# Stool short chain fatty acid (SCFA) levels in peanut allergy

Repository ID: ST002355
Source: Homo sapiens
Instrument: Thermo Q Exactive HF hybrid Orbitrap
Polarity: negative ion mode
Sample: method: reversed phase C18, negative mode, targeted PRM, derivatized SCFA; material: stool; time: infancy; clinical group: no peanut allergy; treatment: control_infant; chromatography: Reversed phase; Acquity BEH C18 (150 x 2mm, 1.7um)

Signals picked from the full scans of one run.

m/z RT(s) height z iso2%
234.1579 610 4.3e3 - -
405.2648 610 1.9e4 1 -
169.0862 610 4.8e3 - -
245.1394 610 4.2e3 - -
269.1396 610 3.8e3 - -
237.8974 610 3.7e3 - -
235.9902 610 9.7e3 - -
473.2523 610 9.2e3 - -
174.9963 610 6.2e3 - -
289.0905 610 5.3e3 - -
403.1763 610 3.8e3 - -
207.9839 610 3.8e3 - -
244.9477 610 3.8e3 - -
209.8333 610 4.6e3 - -
341.1960 610 4.0e3 - -
228.9938 610 4.0e3 - -
190.9482 611 8.6e3 - -
322.8932 611 4.6e3 - -
174.9256 611 3.8e3 - -
301.0578 611 8.0e3 - -
243.1236 611 6.2e3 - -
292.1305 611 5.6e3 - -
166.0137 611 3.8e3 - -
317.1083 612 6.8e3 - -
171.8311 612 5.1e3 - -
199.9358 612 3.7e3 - -
284.9247 612 4.5e3 - -
185.0812 612 4.1e3 - -
263.8895 612 3.7e3 - -
334.8807 612 3.7e3 - -
314.0897 613 5.4e3 - -
171.8309 613 5.1e3 - -
256.1917 613 3.8e3 - -
297.0621 613 4.8e3 - -
205.0866 613 4.7e3 - -
215.1648 613 4.0e3 - -
314.8508 613 3.9e3 - -
207.8775 613 3.8e3 - -
267.8870 613 3.7e3 - -
442.1120 613 6.2e3 - -
255.1060 613 5.8e3 - -
157.8715 613 5.5e3 - -
369.8610 613 4.3e3 - -
150.9459 613 4.2e3 - -
323.9005 613 4.0e3 - -
354.8959 613 3.7e3 - -
355.8618 613 3.6e3 - -
271.1916 614 6.6e3 - -
320.0500 614 7.3e3 - -
417.9252 614 4.1e3 - -
222.9154 614 4.0e3 - -
325.1116 614 7.1e3 - -
299.1322 615 5.0e3 - -
319.8878 615 4.9e3 - -
171.8311 615 6.1e3 - -
235.9902 615 9.1e3 - -
331.1916 615 5.6e3 - -
207.9840 615 3.8e3 - -
297.2438 615 6.2e3 - -
174.9964 615 6.0e3 - -
323.1687 615 3.9e3 - -
161.0347 616 1.1e4 - -
287.1865 616 4.3e3 - -
382.8615 616 4.1e3 - -
403.1010 616 5.6e3 - -
295.8818 616 4.1e3 - -
186.9333 616 3.9e3 - -
171.8311 617 5.4e3 - -
240.9107 617 3.8e3 - -
366.1439 617 1.5e4 - -
196.9464 617 1.3e4 - -
381.1355 617 7.6e3 - -
438.1455 617 6.7e3 - -
187.1333 617 5.1e3 - -
254.8920 617 4.0e3 - -
244.9477 617 3.7e3 - -
385.8736 617 3.7e3 - -
199.0970 617 3.6e3 - -
157.8711 617 5.1e3 - -
161.9127 617 4.3e3 - -
229.9007 617 4.3e3 - -
336.8560 617 4.1e3 - -
228.9599 617 3.7e3 - -
488.0812 617 5.3e3 - -
339.1636 617 4.0e3 - -
445.1479 618 1.9e4 1 -
217.9625 618 1.1e4 - -
330.9588 618 1.0e4 - -
434.9390 618 8.5e3 - -
316.8911 618 5.4e3 - -
449.1502 618 5.3e3 - -
273.9234 618 5.3e3 - -
423.0699 618 5.0e3 - -
436.9361 618 4.4e3 - -
337.8889 618 4.0e3 - -
323.9005 618 4.0e3 - -
356.8879 618 3.7e3 - -
432.0852 618 5.3e3 - -
321.9426 618 5.1e3 - -
355.8618 618 5.0e3 - -
